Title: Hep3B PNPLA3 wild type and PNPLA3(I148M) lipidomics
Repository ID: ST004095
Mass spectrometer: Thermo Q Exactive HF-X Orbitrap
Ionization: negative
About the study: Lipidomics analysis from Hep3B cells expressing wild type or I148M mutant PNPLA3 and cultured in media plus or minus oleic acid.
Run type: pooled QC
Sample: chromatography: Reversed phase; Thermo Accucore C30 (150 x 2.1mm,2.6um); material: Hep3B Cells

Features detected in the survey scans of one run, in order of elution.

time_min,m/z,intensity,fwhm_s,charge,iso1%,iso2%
8.81,204.940,4.7e4,12,-,-,-
8.81,285.207,4.0e4,14,-,-,-
8.82,816.565,7.6e4,20,-,-,-
8.82,791.613,5.6e4,9,-,-,-
8.82,286.027,4.3e4,13,-,-,-
8.84,271.016,3.5e5,53,-,-,-
8.84,793.592,5.5e4,12,-,-,-
8.85,702.587,2.4e5,14,-,-,-
8.85,233.930,7.5e4,17,-,-,-
8.85,904.491,5.2e4,6,-,-,-
8.87,904.600,2.1e5,10,1,45,-
8.87,819.446,1.6e5,6,-,-,-
8.87,794.556,1.1e5,11,-,-,-
8.87,280.983,7.6e4,20,-,-,-
8.88,293.176,3.4e5,11,1,18,-
8.88,811.582,3.2e5,15,1,46,-
8.88,743.487,2.2e5,6,1,74,-
8.88,214.512,1.7e5,7,-,-,-
8.88,949.474,1.7e5,9,1,60,-
8.88,829.592,1.4e5,8,-,-,-
8.88,1023.481,1.4e5,12,1,76,-
8.88,1091.469,1.1e5,10,-,-,-
8.88,736.585,1.1e5,17,-,-,-
8.88,743.595,1.0e5,10,1,57,-
8.88,839.618,1.0e5,16,-,-,-
8.88,819.963,9.7e4,6,-,-,-
8.88,313.238,9.7e4,11,-,-,-
8.88,812.724,9.7e4,11,-,-,-
8.88,821.571,9.0e4,14,-,-,-
8.88,728.603,8.7e4,4,-,-,-
8.88,227.092,7.0e4,10,-,-,-
8.88,483.442,6.1e4,14,-,-,-
8.88,236.930,5.9e4,79,-,-,-
8.88,297.243,5.8e4,47,-,-,-
8.88,215.092,5.6e4,14,-,-,-
8.88,409.311,5.4e4,7,-,-,-
8.88,294.982,4.9e4,9,-,-,-
8.88,530.310,4.3e4,15,-,-,-
8.90,955.493,3.6e5,10,1,63,20
8.90,749.602,3.4e5,15,1,55,-
